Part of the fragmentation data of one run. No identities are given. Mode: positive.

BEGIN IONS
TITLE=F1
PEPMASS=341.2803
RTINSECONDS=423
95.0521 2
105.0373 50
106.0408 2
163.0820 52
164.0842 3
339.2314 2
341.2799 100
END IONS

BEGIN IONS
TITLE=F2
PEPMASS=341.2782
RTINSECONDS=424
105.0372 52
106.0399 5
163.0809 60
164.0846 3
339.2251 4
341.2779 100
END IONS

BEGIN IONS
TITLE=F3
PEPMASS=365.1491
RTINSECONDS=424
89.0626 8
133.0892 8
241.2299 7
243.1094 8
353.2173 6
354.2231 6
365.1487 100
END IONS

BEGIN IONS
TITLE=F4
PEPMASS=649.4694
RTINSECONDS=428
89.0624 5
133.0907 5
177.1173 4
337.1167 79
338.1190 14
369.1841 3
371.2233 3
646.4131 20
646.9158 11
647.4207 11
647.9197 2
649.4708 100
END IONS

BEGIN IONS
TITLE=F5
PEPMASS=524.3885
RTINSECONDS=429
86.0997 6
104.1104 24
125.0045 6
133.0901 5
184.0797 100
185.0826 7
241.2242 4
341.3164 5
506.3778 4
521.3237 4
524.3881 21
END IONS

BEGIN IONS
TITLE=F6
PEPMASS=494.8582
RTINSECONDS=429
73.0317 9
85.1039 29
87.0480 9
89.0624 88
102.0690 11
117.0959 10
123.1217 8
133.0905 100
144.0808 16
177.1168 28
184.0799 16
241.2235 95
242.2295 14
251.0882 16
277.1061 11
333.1975 10
375.2112 9
419.2411 9
472.3136 13
481.2911 8
493.2569 11
493.3286 19
END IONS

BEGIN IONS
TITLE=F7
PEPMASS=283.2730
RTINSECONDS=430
67.0565 13
69.0725 57
71.0883 11
79.0567 34
81.0728 60
83.0520 11
83.0884 83
85.1041 11
91.0570 9
93.0729 74
95.0885 84
97.0679 50
97.1042 68
105.0482 7
107.0890 80
109.1049 44
111.0837 38
111.1206 19
115.0789 7
121.1052 96
123.1207 15
125.1002 28
135.1214 100
136.1244 9
137.1357 8
139.1160 39
149.1373 72
150.1401 10
153.1329 27
163.1539 37
167.1490 13
177.1700 27
181.1645 8
191.1862 14
195.1815 7
247.2507 22
END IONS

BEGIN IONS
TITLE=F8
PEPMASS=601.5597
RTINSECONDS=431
83.0885 4
85.1038 5
95.0881 4
97.1044 5
109.1045 4
111.0841 4
111.1204 5
121.1055 6
123.1207 4
125.1002 8
129.0953 5
135.1212 10
139.1164 13
143.1114 7
149.1373 12
153.1326 13
157.1277 7
163.1535 11
167.1488 12
171.1441 7
177.1696 8
181.1648 11
185.1599 8
191.1858 7
195.1810 9
199.1764 8
209.1972 7
213.1922 7
227.2078 6
247.2504 43
248.2537 9
265.2615 74
266.2650 15
283.2728 100
284.2768 19
381.1064 4
END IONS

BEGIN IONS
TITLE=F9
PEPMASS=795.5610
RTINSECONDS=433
133.0890 1
177.1159 1
793.5458 1
795.5618 100
END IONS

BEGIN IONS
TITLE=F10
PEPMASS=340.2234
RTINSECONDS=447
100.9925 3
105.0356 17
137.0990 2
139.0537 3
145.0191 4
161.0669 13
163.0307 10
163.0771 19
181.0406 8
183.0822 5
189.0442 7
205.0962 9
207.0572 25
208.0617 3
225.0672 7
227.1090 7
233.0727 19
249.1205 9
251.0840 35
252.0883 3
252.1688 2
259.0887 2
275.1877 3
277.1003 25
278.1016 2
280.2679 7
281.2719 2
295.1102 3
296.1979 3
298.2794 10
303.1161 3
318.2108 18
318.7131 9
319.2210 3
321.1277 12
340.2248 100
END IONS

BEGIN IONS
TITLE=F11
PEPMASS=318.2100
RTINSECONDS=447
89.0264 2
100.9924 3
105.0344 10
106.0387 6
119.0029 2
126.0462 2
137.0112 2
139.0542 5
145.0195 6
148.0574 5
149.0612 21
150.0662 19
161.0675 20
163.0290 21
181.0399 12
183.0811 15
189.0463 11
205.0961 13
207.0565 27
208.0605 2
225.0683 6
227.1084 12
233.0733 25
234.0739 2
251.0839 49
252.0882 2
252.1707 2
259.0893 2
275.1916 4
277.1002 40
278.1034 3
295.1114 2
296.1987 17
296.6950 4
303.1128 3
318.2110 100
END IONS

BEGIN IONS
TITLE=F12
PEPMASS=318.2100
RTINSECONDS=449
105.0354 21
106.0398 6
119.0034 3
137.0134 2
139.0519 2
145.0201 7
148.0591 4
149.0617 36
150.0645 19
151.0681 3
152.0613 2
160.0656 2
161.0677 18
163.0301 15
181.0411 17
183.0804 12
189.0460 7
205.0417 4
205.0950 8
207.0588 28
208.0610 2
225.0663 9
227.1095 12
231.0553 3
233.0734 20
251.0834 40
259.0921 5
274.1840 4
275.1910 3
277.1001 26
278.1041 3
295.1114 3
296.1969 11
296.7008 6
303.1192 3
318.2109 100
END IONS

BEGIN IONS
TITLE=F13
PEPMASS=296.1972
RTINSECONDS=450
95.0871 3
100.9908 5
119.0023 6
121.1023 3
126.0476 9
137.0145 7
139.0551 8
145.0202 9
148.0599 11
160.0612 6
161.0669 36
163.0306 27
164.0357 3
181.0412 16
183.0809 22
189.0471 15
205.0416 4
205.0934 25
207.0572 52
208.0610 4
225.0687 14
233.0746 32
234.0765 6
251.0836 61
252.0871 8
274.1841 7
275.1898 3
277.1000 38
278.1078 3
296.1979 100
END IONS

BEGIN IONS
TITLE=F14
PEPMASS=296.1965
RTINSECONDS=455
100.9935 9
119.0028 6
135.0499 3
137.0071 4
139.0530 7
145.0178 5
148.0594 4
160.0624 3
161.0662 27
163.0296 32
181.0410 26
182.0427 3
183.0809 31
189.0452 21
204.0861 4
205.0944 32
207.0574 55
208.0576 3
225.0671 10
233.0734 32
251.0841 57
252.0890 5
274.1844 11
275.1906 6
277.1007 43
278.1095 4
281.0935 3
296.1969 100
END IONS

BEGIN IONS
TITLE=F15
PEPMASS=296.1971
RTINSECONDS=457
100.9926 6
119.0011 8
137.0151 10
139.0547 13
145.0195 8
148.0591 7
161.0663 26
163.0293 39
181.0400 23
182.0458 6
183.0818 20
189.0464 15
205.0935 29
207.0556 55
207.0903 6
225.0678 15
233.0728 31
251.0842 68
252.1714 6
274.1811 8
277.0972 41
296.1971 100
END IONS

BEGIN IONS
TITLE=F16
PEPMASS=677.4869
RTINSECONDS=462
133.0870 1
337.1090 10
338.1115 2
365.1403 20
366.1433 3
367.1487 1
675.4650 2
677.4885 100
END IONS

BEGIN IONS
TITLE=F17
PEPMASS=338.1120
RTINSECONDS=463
121.1016 18
183.0825 19
251.0808 18
335.3465 26
338.1100 100
END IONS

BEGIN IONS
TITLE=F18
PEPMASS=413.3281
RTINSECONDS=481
81.0720 4
95.0850 2
105.0658 1
107.0475 1
145.1037 1
147.1140 1
149.0624 1
157.1021 2
161.1318 1
199.1464 2
331.2199 1
342.2584 1
378.4148 2
393.3564 2
410.4728 1
411.3645 12
413.3282 100
END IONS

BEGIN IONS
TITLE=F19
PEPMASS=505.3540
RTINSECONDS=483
166.0970 1
186.0947 1
199.0957 1
337.1624 2
502.3842 13
503.3403 2
503.3835 6
505.3540 100
END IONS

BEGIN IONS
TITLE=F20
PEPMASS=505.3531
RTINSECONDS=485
337.1665 3
502.2792 1
502.3839 46
503.3353 5
503.3849 15
505.3538 100
END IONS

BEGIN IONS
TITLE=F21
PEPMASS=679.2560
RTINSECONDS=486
337.1080 47
338.1117 10
365.1387 100
366.1432 21
367.1457 4
514.4144 10
515.4160 3
677.4849 5
END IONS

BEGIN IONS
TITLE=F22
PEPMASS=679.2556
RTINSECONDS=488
337.1069 48
338.1098 9
365.1393 100
366.1426 21
367.1440 4
514.4131 10
515.4128 3
677.4813 4
END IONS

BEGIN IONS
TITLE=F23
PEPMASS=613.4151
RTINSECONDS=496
87.0416 4
317.1797 6
337.1058 3
610.3428 4
610.4335 5
611.3530 5
611.4214 13
613.4193 100
END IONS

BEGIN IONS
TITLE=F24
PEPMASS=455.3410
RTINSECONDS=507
135.1201 7
147.1185 4
149.0598 2
149.1335 5
185.1387 4
187.1490 3
407.3331 4
437.3393 14
438.3384 3
452.3168 6
453.3366 9
455.3373 100
END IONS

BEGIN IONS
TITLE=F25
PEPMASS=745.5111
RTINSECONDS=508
133.0830 3
184.0755 47
185.0800 3
310.2849 4
310.3131 5
337.1071 4
574.5262 3
742.4417 2
742.4976 4
743.4911 4
743.5312 5
745.5108 100
END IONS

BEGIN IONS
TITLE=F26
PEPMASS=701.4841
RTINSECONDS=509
115.0793 2
133.0848 3
184.0768 6
309.2785 3
310.2829 3
311.2851 4
365.1369 7
563.5101 3
699.4386 4
699.4964 5
701.4860 100
END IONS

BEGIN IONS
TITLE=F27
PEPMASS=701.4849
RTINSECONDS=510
87.0446 4
133.0870 5
184.0757 13
365.1387 10
401.2335 4
563.4937 4
698.4764 5
699.4521 11
699.5001 8
701.4854 100
END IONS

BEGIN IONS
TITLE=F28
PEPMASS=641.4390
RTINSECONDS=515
117.0906 3
133.0849 1
157.1212 2
175.1333 3
177.1153 2
189.1129 1
233.1785 2
283.2678 1
297.2803 1
305.1567 2
325.1992 4
337.1076 2
365.1410 1
389.2520 1
447.2994 3
455.3339 1
505.3367 2
563.3770 2
622.4218 1
638.4182 1
639.3792 1
639.4189 2
641.4393 100
END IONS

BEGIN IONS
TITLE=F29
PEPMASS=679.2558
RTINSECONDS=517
337.1068 46
338.1095 8
365.1378 100
366.1410 26
367.1453 3
END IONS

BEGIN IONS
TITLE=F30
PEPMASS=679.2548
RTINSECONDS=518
337.1064 51
338.1091 10
365.1382 100
366.1424 24
END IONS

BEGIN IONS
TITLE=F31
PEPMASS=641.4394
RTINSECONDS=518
95.0878 1
99.0789 1
117.0907 3
133.0860 1
149.0605 4
157.1074 2
175.1343 1
283.2650 4
284.2672 3
305.1607 3
313.2022 1
325.2010 4
337.1029 3
389.2534 2
447.2945 2
448.3004 1
505.3373 2
563.3786 2
571.4094 2
621.4207 2
622.4318 1
638.4264 3
639.3790 1
639.4305 2
639.8912 1
641.4396 100
END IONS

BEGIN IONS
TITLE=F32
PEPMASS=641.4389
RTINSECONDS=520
117.0931 3
157.1214 3
283.2621 5
297.2847 3
305.1583 8
325.2015 10
337.1042 7
365.3368 3
447.2954 3
563.3715 3
571.3912 3
638.4412 3
638.5005 4
639.3694 3
639.4306 5
641.4400 100
END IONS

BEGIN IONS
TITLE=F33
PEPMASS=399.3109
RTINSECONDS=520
81.0673 5
95.0844 8
109.0634 5
109.1017 85
159.1169 5
175.1186 5
201.1267 6
311.2882 4
399.3100 100
END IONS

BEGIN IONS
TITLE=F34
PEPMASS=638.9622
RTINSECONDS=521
115.0770 25
117.0908 40
157.1043 30
175.1328 27
199.1309 31
283.2623 57
325.2012 100
337.1068 67
389.2534 31
505.3460 27
563.3678 25
635.4292 50
637.4453 84
END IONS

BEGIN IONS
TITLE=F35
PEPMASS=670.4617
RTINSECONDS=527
117.0911 3
125.0979 1
133.0862 1
175.1348 3
186.1254 2
215.1457 1
233.1772 2
313.2006 1
331.2100 1
389.2524 2
447.2922 3
448.3029 1
505.3362 1
563.3708 2
621.4119 2
667.4038 2
667.5114 4
667.8945 1
668.4407 1
668.5190 2
670.4608 100
END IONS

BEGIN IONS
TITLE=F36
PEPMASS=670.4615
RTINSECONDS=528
99.0833 1
117.0916 4
133.0872 1
157.1049 1
175.1366 3
176.1369 1
184.0752 1
186.1261 2
233.1766 1
283.2624 1
311.2944 1
313.1961 2
331.2155 1
337.1021 1
369.3550 1
371.2510 1
389.2563 3
447.2966 2
448.2958 1
505.3313 2
512.4318 1
563.3850 2
564.3839 1
621.4179 2
667.5005 2
667.9495 1
668.4514 1
668.5142 2
670.4614 100
END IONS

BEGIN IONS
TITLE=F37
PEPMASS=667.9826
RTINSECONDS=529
115.0765 16
117.0912 74
157.1052 29
175.1331 55
186.1251 14
206.1433 14
233.1747 39
283.2640 26
313.2040 31
331.2127 15
337.1112 30
365.1429 17
371.2458 25
389.2561 33
447.2923 48
505.3364 49
506.3404 13
524.5066 100
525.5105 23
563.3842 30
621.4296 39
664.4601 29
665.4341 35
665.4681 47
665.5026 49
666.4112 14
END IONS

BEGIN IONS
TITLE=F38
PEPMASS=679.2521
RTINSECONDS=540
117.0895 3
337.1053 45
338.1096 8
365.1363 100
366.1390 20
END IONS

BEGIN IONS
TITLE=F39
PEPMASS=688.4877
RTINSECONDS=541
99.0792 9
108.0866 20
115.0745 11
117.0908 100
157.1063 20
157.1215 20
175.1338 82
184.0715 15
186.1247 19
209.0789 18
227.1284 10
233.1727 19
309.2812 9
313.2013 32
331.2065 28
371.2411 20
387.2330 11
389.2512 69
390.2590 12
429.2839 15
435.1935 9
445.2735 11
447.2913 44
448.2942 12
483.3641 9
505.3333 67
506.3353 13
561.3582 14
563.3777 37
564.3862 12
621.4171 34
622.4224 9
679.4547 30
680.4606 15
685.4896 19
686.4534 22
END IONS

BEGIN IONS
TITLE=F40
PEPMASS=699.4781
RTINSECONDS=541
99.0785 1
115.0767 1
117.0906 5
131.0726 1
157.1046 2
175.1327 3
186.1257 2
233.1791 1
255.1598 1
313.1990 1
331.2098 1
337.1072 1
371.2440 1
389.2540 3
401.2312 1
447.2946 5
505.3376 3
506.3381 1
563.3748 2
619.4147 1
621.4178 2
661.4670 1
679.4547 2
696.4692 1
696.9525 1
697.4603 1
697.5238 1
699.4787 100
END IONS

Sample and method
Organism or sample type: Homo sapiens
MS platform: maXis
Study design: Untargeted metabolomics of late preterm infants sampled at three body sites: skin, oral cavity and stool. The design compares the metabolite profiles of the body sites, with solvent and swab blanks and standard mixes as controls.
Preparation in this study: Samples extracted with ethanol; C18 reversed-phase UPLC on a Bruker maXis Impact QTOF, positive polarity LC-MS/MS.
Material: feces
Method: C18 RP-UPLC maXis Impact positive mode
Clinical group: healthy late preterm infant
